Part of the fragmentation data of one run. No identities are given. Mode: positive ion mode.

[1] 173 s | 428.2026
m/z,intensity
106.1003,9
115.0278,7
133.0600,10
136.0460,7
136.0817,9
156.0614,10
157.0130,7
168.0321,7
184.0702,100
185.0762,8
188.1004,8
194.1154,6
203.1464,11
239.0382,6
252.0576,6
262.0735,8
263.1251,9
268.1341,7
271.0715,6
273.0395,7
273.0718,8
307.1555,10
317.0517,7
345.1433,10
353.0990,8
358.1757,8
397.1450,8
410.1764,9

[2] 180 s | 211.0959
m/z,intensity
122.0364,16
124.0517,8
165.0533,100
166.0621,12

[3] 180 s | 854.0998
m/z,intensity
165.0577,16
233.0772,54
234.0842,11
263.0037,14
269.0773,14
311.1184,11
349.0594,11
381.1257,17
390.0698,11
395.1783,17
403.1202,11
430.0504,11
451.0487,11
485.1303,11
491.2025,13
515.2755,14
528.5801,15
558.9930,12
583.0163,15
622.0247,15
627.1027,11
630.6551,13
644.0053,100
645.0009,13
645.0737,12
676.9187,13
699.9382,11
704.7004,14

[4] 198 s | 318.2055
m/z,intensity
95.0822,2
105.0306,2
105.0701,5
122.0615,4
123.0772,2
125.0979,2
133.0683,2
151.0702,3
159.0812,5
161.0666,3
172.0738,2
175.1452,3
177.1315,2
179.0891,2
185.0930,3
187.0499,4
190.0610,4
193.0872,3
198.1265,8
199.1340,2
207.0991,2
231.1702,3
247.0391,2
272.0640,2
300.1990,20
301.2009,15
316.1849,3
318.2052,100

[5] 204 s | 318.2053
m/z,intensity
300.1944,100
301.2007,13
302.2035,5
318.2011,26

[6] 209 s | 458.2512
m/z,intensity
104.1080,22
110.1039,6
112.0899,8
125.0012,9
133.0635,7
133.9817,5
135.0810,5
137.0937,5
140.1067,5
149.0926,5
152.1386,5
153.0782,5
167.0673,6
182.0109,6
184.0733,100
185.1479,5
186.1036,6
190.1199,6
197.1389,6
201.1469,5
231.1728,6
239.1774,5
251.0626,6
277.0077,5
297.1860,5
307.1516,6
380.9716,5
426.2229,15

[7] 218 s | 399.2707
m/z,intensity
99.0428,12
105.0684,10
121.0646,12
121.0855,10
121.1317,16
124.0482,11
139.0647,10
145.0988,14
153.0738,13
171.1122,16
197.1042,11
217.0533,11
225.1242,11
239.1462,10
242.1708,12
247.1690,13
253.1593,19
258.1624,11
269.1136,10
283.0986,11
298.9732,14
301.1793,11
337.2690,100
338.2732,22
347.1802,13
364.1634,14
384.2698,10
399.2704,62

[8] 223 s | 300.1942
m/z,intensity
109.0857,2
121.0403,3
130.0974,3
145.0993,3
157.0982,2
161.0724,3
166.0899,3
166.9949,3
171.0471,2
175.1137,2
182.1211,3
184.0663,2
186.0625,2
189.0447,2
196.0878,2
198.1234,4
199.1324,6
200.1376,2
205.1442,2
210.1335,2
223.0555,2
223.1386,2
242.0921,2
255.1691,5
257.2545,2
259.1649,3
285.1907,3
300.1948,100

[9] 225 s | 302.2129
m/z,intensity
95.0838,10
121.0993,15
131.0901,13
145.0633,11
145.0994,9
147.0787,8
159.1019,12
163.0722,8
167.1067,8
169.0858,11
174.9892,10
183.1004,9
187.0956,13
193.1018,11
205.0771,15
211.0298,8
211.1391,13
218.1142,14
219.1376,10
237.1418,14
241.1568,9
244.0821,12
247.1147,10
259.2068,9
262.1437,13
279.0422,8
300.1933,31
302.2131,100

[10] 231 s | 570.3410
m/z,intensity
104.1089,21
109.1026,9
151.1055,10
184.0737,100
190.1014,9
209.0817,8
219.0861,14
223.0565,21
277.2156,8
281.1440,7
291.1268,7
314.1074,9
319.0894,9
324.0454,7
331.2247,8
354.1427,8
373.1134,14
374.1486,8
377.6784,10
381.0931,7
412.2051,11
434.2232,9
444.1656,7
476.1410,7
488.2117,7
534.3097,11
549.3095,13
568.1593,7

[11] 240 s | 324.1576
m/z,intensity
109.0905,8
119.0816,7
137.0706,9
149.0087,11
160.0491,9
161.0939,8
163.1094,8
172.0951,7
177.1225,9
178.0809,7
194.1049,8
194.9943,7
195.1051,9
195.1383,11
201.1582,11
209.0988,7
211.0900,9
213.1710,11
222.0957,9
236.0950,11
255.1113,7
262.1441,20
266.9768,7
273.1182,8
284.1118,13
292.0207,9
320.0867,7
324.1609,100

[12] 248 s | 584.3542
m/z,intensity
104.1070,6
108.9945,6
114.0894,6
124.9982,11
184.0753,100
185.0808,11
191.1245,7
198.0522,5
241.1196,5
257.0224,5
321.1814,8
337.1637,5
354.1660,5
358.0572,5
361.1837,11
396.1812,5
396.2563,5
397.0390,6
402.1728,5
404.1587,5
406.2109,5
456.0058,6
466.2581,5
483.2244,5
485.2791,6
496.6541,5
541.3076,6
558.0229,13

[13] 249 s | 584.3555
m/z,intensity
104.1056,20
105.1063,6
180.0258,4
184.0726,100
185.0722,12
186.0699,6
193.1190,5
198.1333,5
258.1120,7
260.1141,4
282.1125,4
332.0914,5
373.1895,6
401.1151,6
413.1928,5
431.9950,5
455.9818,7
477.3148,4
497.9789,4
558.0157,10
566.3406,7

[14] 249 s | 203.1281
m/z,intensity
97.0073,12
107.0859,12
125.0053,11
160.9904,17
171.0221,11
174.9846,13
185.0440,54
186.0501,100
187.0524,26

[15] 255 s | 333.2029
m/z,intensity
102.0887,50
105.0667,39
123.1298,55
141.0876,41
145.1036,100
147.1146,40
148.1102,44
151.1195,59
159.1219,59
163.0770,79
164.1496,47
168.1090,41
177.0883,49
182.1120,42
189.0858,56
199.1443,77
217.1246,40
227.1105,45
239.1825,66
252.0968,59
259.1837,46
269.1035,52
271.1707,39
272.2159,43
273.1334,40
289.2100,54
331.1916,54
333.2016,55

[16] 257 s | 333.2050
m/z,intensity
131.0945,34
133.1006,51
147.1078,35
155.0871,38
159.1149,51
161.1320,42
162.1279,42
162.1432,33
163.1483,36
164.1461,40
174.0606,34
179.1142,34
183.1166,33
183.1856,38
193.1217,35
199.1435,47
212.1136,40
229.0901,60
229.1336,77
240.1763,34
252.1080,36
257.1311,100
258.1194,34
287.1994,65
289.2816,49
291.2791,64
315.1236,67
331.1878,40

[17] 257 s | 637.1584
m/z,intensity
122.9919,5
145.0897,8
147.0439,100
148.0477,12
165.0868,6
181.0737,5
191.0692,5
212.1334,5
214.0707,7
257.1327,14
261.1843,6
267.0428,6
287.0542,21
290.1687,7
301.0327,6
306.1706,4
315.0963,5
323.1668,6
353.0379,5
375.1807,6
383.0600,5
391.2359,7
455.2054,5
473.3375,5
539.2360,6
602.0374,6
617.2563,5
635.3856,11

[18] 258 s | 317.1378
m/z,intensity
118.0724,11
128.0621,8
131.0898,10
133.0244,10
133.0996,18
147.0794,20
148.1015,9
152.0714,8
157.0627,17
169.0980,16
179.0958,9
183.1238,15
187.1255,8
189.0521,100
189.1309,9
190.0586,20
199.1082,11
201.0550,9
203.0944,10
209.1273,10
211.1446,9
215.0678,32
216.0709,9
239.1811,14
253.1654,9
270.1880,13
271.1287,12
308.1334,10

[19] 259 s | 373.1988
m/z,intensity
99.0357,12
113.9147,12
117.0663,10
123.0504,9
130.9991,9
135.0790,9
149.1044,9
149.1267,8
151.1161,13
168.9648,10
173.1292,15
183.1116,10
201.1337,8
214.1287,8
215.0739,13
229.9126,10
233.1201,8
250.0972,8
252.1856,8
261.1815,9
269.9388,8
279.9680,7
294.9655,9
327.2007,7
333.2152,9
341.1773,8
355.9527,8
373.2021,100

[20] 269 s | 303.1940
m/z,intensity
101.0611,52
107.0834,42
119.0820,39
121.1002,39
123.0847,42
131.0920,59
137.0898,91
143.0398,54
143.0916,48
145.0650,48
147.1154,49
163.1130,40
182.1001,42
195.9131,45
197.1357,75
199.1433,40
201.1055,56
209.0569,67
213.1179,53
220.1281,50
226.1423,45
227.1481,42
239.1750,45
243.1836,40
247.1468,41
255.0959,47
257.1904,100
289.1381,47

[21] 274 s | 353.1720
m/z,intensity
96.0827,12
105.0699,18
111.0866,13
119.0871,11
147.0797,14
149.1050,18
159.1149,19
160.1164,11
185.0746,14
185.0962,17
197.1428,11
204.1094,11
217.1425,14
228.1062,10
228.1387,11
234.1282,10
240.1471,12
244.1788,10
262.1418,10
269.1530,10
271.1947,10
272.1494,10
299.1913,12
317.1033,13
318.1465,11
338.1837,11
351.2398,12
353.1679,100

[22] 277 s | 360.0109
m/z,intensity
132.1036,49
140.0831,57
143.0882,44
147.0981,56
147.1183,65
149.1336,49
163.0834,56
165.0816,43
181.1234,43
183.1354,44
186.1418,70
187.1492,48
195.1254,74
199.0780,51
201.0239,44
204.1482,43
209.1410,50
217.1344,44
239.1318,83
247.2364,100
262.0376,65
271.2393,56
275.2310,90
295.1747,61
296.0679,58
298.9878,52
343.1903,67
357.1906,51

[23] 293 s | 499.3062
m/z,intensity
108.0893,26
111.0393,28
135.1132,20
137.1309,21
147.0464,20
147.1158,23
163.1512,28
167.1020,20
175.1447,28
176.1502,20
185.1331,24
193.1251,19
205.1541,21
215.1091,20
217.1272,33
219.1454,36
233.1494,32
244.1191,22
245.1460,34
247.1332,26
251.1320,27
277.1419,22
283.1692,21
296.1709,19
299.1962,27
453.2956,25
469.1880,30
499.3033,100

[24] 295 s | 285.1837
m/z,intensity
119.0857,5
121.1000,11
122.1009,5
131.0843,100
132.0903,5
133.1001,29
142.0775,4
144.0245,6
145.0998,10
147.1129,6
151.0735,6
154.0780,5
183.1154,14
190.0926,5
194.1195,6
195.1177,4
201.0089,4
209.0695,4
215.1132,5
221.0632,5
225.1634,5
243.1716,4
267.9982,5
285.1805,18

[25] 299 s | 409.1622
m/z,intensity
99.0779,8
130.0820,6
142.0749,4
147.0413,6
153.0669,5
157.0988,5
162.0095,5
169.0139,5
184.0741,11
184.9851,6
198.0573,7
203.1058,4
206.1048,8
213.1263,7
215.0756,4
219.0780,5
228.0864,5
243.0591,6
265.1214,5
289.1000,4
296.1488,4
335.1208,5
361.0289,7
369.1256,4
371.2244,7
407.2329,20
407.3329,4
409.1599,100

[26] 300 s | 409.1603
m/z,intensity
95.0876,14
123.1153,14
147.0459,30
151.0961,9
153.0212,12
159.1164,15
184.0734,17
187.1084,14
187.1505,12
195.1095,12
199.1520,12
211.1412,9
237.1553,12
238.1452,10
255.2106,9
263.1701,9
267.0801,11
271.1147,12
272.9754,10
276.0858,13
277.1792,17
299.1728,10
301.1795,17
324.9966,10
339.2279,9
361.0237,25
407.2341,10
409.1602,100

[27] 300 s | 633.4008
m/z,intensity
147.0428,4
175.1494,8
189.1622,5
217.1560,7
235.1741,7
408.3388,4
425.3384,12
426.3453,6
471.2888,5
471.3445,100
472.3481,41

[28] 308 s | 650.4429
m/z,intensity
189.1268,29
215.1781,4
253.1928,13
271.2044,88
272.2068,21
273.2071,6
289.2160,15
299.1989,31
300.2026,9
317.2124,10
318.2129,6
334.2372,100
335.2323,19
339.1978,4

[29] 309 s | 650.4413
m/z,intensity
133.0999,5
189.1310,15
253.1898,8
254.1994,4
271.2042,83
272.2054,19
289.2200,16
299.1995,43
300.2058,10
315.1963,5
317.2092,12
333.1990,10
334.2373,100
335.2048,7
335.2390,28
339.1957,6
611.2915,4
648.3339,5

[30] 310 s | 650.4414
m/z,intensity
145.1037,13
147.1224,14
190.1300,15
202.0757,16
209.1099,15
245.1531,18
261.1455,15
271.1397,14
271.2089,98
273.2159,15
274.1264,15
293.2104,17
297.1543,20
299.1128,14
299.1984,26
301.2065,23
302.2431,14
322.1626,15
334.2390,100
335.1647,15
335.2123,18
358.2117,15
373.1696,14
377.1908,14
464.3314,16
504.6924,16
519.0494,14
600.8471,17

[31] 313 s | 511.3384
m/z,intensity
107.0882,22
109.0984,15
111.0045,14
117.0680,14
139.1128,15
146.1060,13
170.1066,14
183.0674,18
184.0633,16
184.0953,14
189.1667,14
197.1568,19
207.1337,14
213.1325,13
232.1336,16
241.0724,18
245.1384,13
321.2025,15
337.2434,14
339.2253,19
351.2818,13
380.9897,15
387.8045,17
429.2923,17
483.2048,14
493.1988,19
509.3452,23
511.3350,100

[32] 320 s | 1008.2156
m/z,intensity
137.0597,4
147.0450,18
199.0415,4
391.0894,4
621.9406,6
622.0279,100
622.1627,4
623.0307,22

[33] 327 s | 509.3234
m/z,intensity
131.0859,62
145.0598,60
151.0645,88
159.1107,62
163.1434,57
184.0707,97
185.0757,69
187.1236,75
195.1329,60
207.1057,76
207.1395,68
239.1221,68
267.2013,60
287.2219,97
289.1047,65
299.1598,63
313.1772,87
319.1836,62
380.6716,61
382.2820,62
389.1687,68
396.6807,69
397.3138,58
410.1351,86
434.1989,60
437.1680,65
448.7772,82
507.3098,100

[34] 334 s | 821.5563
m/z,intensity
107.0892,6
135.1175,11
139.1099,6
143.1044,5
147.0446,11
163.1143,4
175.1500,4
205.1598,4
209.1536,7
236.1028,4
255.2214,5
273.2206,20
274.2254,5
291.2326,100
292.1765,4
292.2358,28
293.2506,6
301.2167,64
302.2181,5
319.2267,55
320.2231,7
335.2181,9
336.2185,5
337.2351,47
338.2392,8
439.3165,4
467.3240,16
485.3214,7

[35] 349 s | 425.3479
m/z,intensity
113.0806,10
116.0684,19
158.0917,43
159.0790,14
175.0202,6
175.1165,43
184.0711,15
201.1230,6
232.1149,7
239.1787,6
269.1871,7
274.1594,6
284.2020,8
319.1986,8
322.3119,7
323.3122,12
333.2846,6
349.6596,6
366.3016,17
367.2293,7
383.3170,7
390.3042,7
403.3229,8
408.3243,10
409.3212,8
410.3214,11
423.2735,18
425.3459,100

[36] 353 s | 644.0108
m/z,intensity
133.1076,9
136.0447,10
147.1174,10
149.0979,9
171.1116,8
185.0398,8
191.1483,9
210.0720,8
223.0754,8
231.1355,9
237.1666,8
246.9303,8
298.2776,8
315.0645,8
351.1979,8
368.3667,8
369.2176,10
393.1947,8
415.2217,8
506.3588,9
538.2479,8
541.2837,8
552.2695,8
602.0309,9
641.4021,100
642.2207,12
642.4116,53
644.0099,13

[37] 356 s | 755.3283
m/z,intensity
106.0680,19
143.0724,18
163.1063,24
167.0766,20
170.0420,19
184.0741,49
189.1650,22
203.0738,19
207.1374,21
219.0484,26
219.1772,18
317.1173,18
337.2601,18
391.2886,18
399.7212,21
475.2512,20
559.2444,21
612.8826,20
619.0459,18
623.0524,18
624.2571,19
665.0979,18
678.3114,19
695.3134,40
703.4247,18
703.5022,18
753.4621,20
755.3336,100

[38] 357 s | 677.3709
m/z,intensity
105.0682,3
123.0865,4
125.0608,4
142.0882,4
149.1321,6
167.1071,4
182.1114,3
228.1791,3
235.0984,3
268.0676,4
297.0645,3
307.1181,4
324.6724,3
325.1058,3
345.1543,3
347.1655,3
348.1582,4
350.2720,3
451.2379,3
492.3389,4
501.2429,4
503.5678,3
515.3095,22
545.3085,3
595.3297,3
616.3232,3
674.2847,7
677.3703,100

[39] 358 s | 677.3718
m/z,intensity
138.1482,7
169.0984,8
183.1466,5
184.0713,10
190.1078,7
219.1782,7
249.1855,6
251.1220,9
253.1444,6
274.0757,8
331.1322,6
333.0596,5
337.2724,7
349.2355,7
372.0551,7
388.6596,7
445.2467,6
512.1922,6
515.3127,15
517.2740,8
533.2034,8
561.4245,6
563.0831,6
584.7501,7
591.3191,10
622.4234,5
675.4162,7
677.3647,100

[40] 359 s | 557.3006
m/z,intensity
95.0829,33
103.0755,21
108.0892,23
109.0310,17
111.0811,25
125.0987,27
126.0607,17
127.0344,18
129.0541,21
133.0985,18
153.0888,18
154.9405,30
175.1453,22
182.0585,23
184.0731,45
185.1841,26
231.0990,17
239.2375,52
240.2262,17
257.2475,49
260.2072,29
288.1136,25
313.2679,100
314.2736,32
395.3062,19
396.2719,20
449.1860,21
468.2090,19

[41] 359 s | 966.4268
m/z,intensity
126.0931,9
134.0676,7
151.0738,7
162.1044,10
167.0798,7
169.0812,9
191.1797,8
199.1459,14
232.0663,9
252.1413,8
333.1475,9
391.2007,7
415.1601,8
447.2113,9
454.3001,9
464.2813,10
517.2824,7
525.0826,7
575.5131,9
601.2399,8
617.6976,9
671.2575,8
727.3374,8
761.0428,7
906.4201,12
907.4140,15
915.3625,8
966.4304,100

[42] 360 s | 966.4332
m/z,intensity
107.0858,10
184.0758,11
195.1016,11
201.1278,11
221.0952,11
235.0228,11
247.0560,12
251.1206,11
313.2615,12
313.2860,13
335.1873,14
344.2424,11
345.2491,10
347.2299,11
357.2521,12
454.1626,13
464.2711,24
495.1811,12
573.3576,11
658.3727,14
665.1497,10
665.4271,11
683.3300,10
686.3065,11
847.3545,11
906.4180,19
963.5667,12
966.4363,100

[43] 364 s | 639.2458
m/z,intensity
119.0827,11
133.1027,13
176.9759,11
184.0664,11
192.1460,13
341.2019,30
342.2034,12
506.2004,11
515.1952,18
517.1756,15
542.9061,10
545.2150,35
546.2437,11
551.2275,14
561.2107,87
562.2300,46
562.7260,12
563.2272,17
565.2321,10
579.2628,19
579.3176,11
580.2270,13
589.2120,49
590.2022,19
593.2461,11
621.2310,79
622.2256,16
639.2540,100

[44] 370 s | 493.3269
m/z,intensity
111.0754,8
125.0562,10
136.9305,7
184.0754,18
189.1638,11
201.1615,8
203.1769,8
231.1426,7
235.0732,11
244.1343,9
276.0474,7
278.2028,10
287.1526,9
329.0522,7
339.1427,7
368.2851,7
369.2874,7
386.1689,9
397.3880,8
399.3137,7
417.3211,7
425.3540,8
430.1956,8
450.9507,7
453.2877,8
459.2611,8
475.2468,7
493.3274,100

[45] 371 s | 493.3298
m/z,intensity
109.0982,12
119.0830,19
131.0902,16
135.1209,12
161.1310,15
163.1170,15
167.1057,16
181.0990,12
183.0780,17
184.0750,29
205.1050,15
205.1553,12
212.1484,11
213.0129,17
219.1616,12
245.1599,13
265.0966,16
303.1241,12
360.3232,15
373.3017,15
394.3510,13
419.1758,20
430.3315,12
447.3402,12
452.2336,15
456.2357,13
486.7271,13
493.3310,100

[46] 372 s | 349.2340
m/z,intensity
132.0024,14
133.0225,20
136.0613,16
167.1255,16
176.0851,23
190.1136,13
192.1414,30
199.0605,13
201.1674,12
215.1803,18
227.0581,16
229.0772,13
230.0387,17
233.1255,20
247.0820,10
309.1718,9
317.2204,10
332.6646,17
333.1851,10
349.2307,100

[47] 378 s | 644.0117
m/z,intensity
119.1278,14
122.1038,14
130.0656,17
146.0542,14
159.0473,19
184.0648,12
209.1187,18
236.1217,15
268.1433,14
277.1096,19
283.1299,16
286.9945,14
305.1789,16
349.2319,100
350.2348,56
367.2434,17
368.7104,13
380.1985,15
419.2560,13
541.2281,17
550.2629,13
551.3340,13
556.2388,17
557.2168,15
641.2789,20
642.2896,25
642.3449,17
644.0080,21

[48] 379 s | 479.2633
m/z,intensity
105.0736,3
117.0709,4
122.1026,3
124.9348,3
125.0876,3
146.1033,3
153.0891,4
161.0665,4
184.0752,3
197.1484,3
204.1000,3
204.9957,3
216.1469,3
217.1638,4
236.1161,3
241.2009,3
243.2112,3
263.1518,3
305.2033,3
313.2875,3
335.2283,3
351.1814,3
362.2278,4
397.2387,3
426.3321,3
462.2735,4
476.1679,3
479.2617,100

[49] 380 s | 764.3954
m/z,intensity
95.0841,6
150.9994,7
184.0741,21
185.0954,6
198.0733,7
203.1077,11
211.1022,8
251.1064,7
299.1699,8
313.2626,7
319.1566,8
326.0652,7
337.0186,9
362.2333,15
366.1388,9
395.1674,7
403.1976,8
407.1090,7
421.2363,10
422.2493,100
423.2253,6
423.2608,16
425.2166,8
504.4759,6
511.2963,7
639.1274,7
659.3107,6
730.3785,6

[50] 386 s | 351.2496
m/z,intensity
105.0695,7
109.0995,15
179.0787,8
185.1327,11
195.1467,8
197.1349,7
213.9700,7
217.1470,8
220.0628,6
229.0952,4
241.1130,8
242.1936,10
257.0859,6
266.2018,8
267.1149,9
269.1812,6
276.1758,11
309.1948,8
313.1955,8
331.3022,4
349.1760,7
349.2417,9
351.2499,100

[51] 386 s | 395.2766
m/z,intensity
98.9815,10
109.0942,9
111.1127,16
131.0906,8
137.1316,14
149.1389,8
151.1450,10
155.0092,7
157.1028,13
161.1121,8
173.0315,3
184.0700,12
185.1330,6
208.1097,7
212.0635,7
215.0557,8
251.2095,9
261.0495,7
295.3081,6
323.2438,6
324.3564,7
327.3370,4
333.2177,8
350.1841,11
351.9534,6
355.2126,5
371.2409,6
395.2769,100

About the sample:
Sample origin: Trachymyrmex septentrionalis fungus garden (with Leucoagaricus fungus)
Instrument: maXis
Extract: dichloromethane-methanol 2:1
Setting: North Carolina (colony collection site)
Material: fungus garden
Method: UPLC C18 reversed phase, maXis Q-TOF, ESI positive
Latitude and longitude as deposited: 34.58 N, 78.45 W
Health: healthy
Project: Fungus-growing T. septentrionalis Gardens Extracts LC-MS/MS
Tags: Trachymyrmex septentrionalis
MassIVE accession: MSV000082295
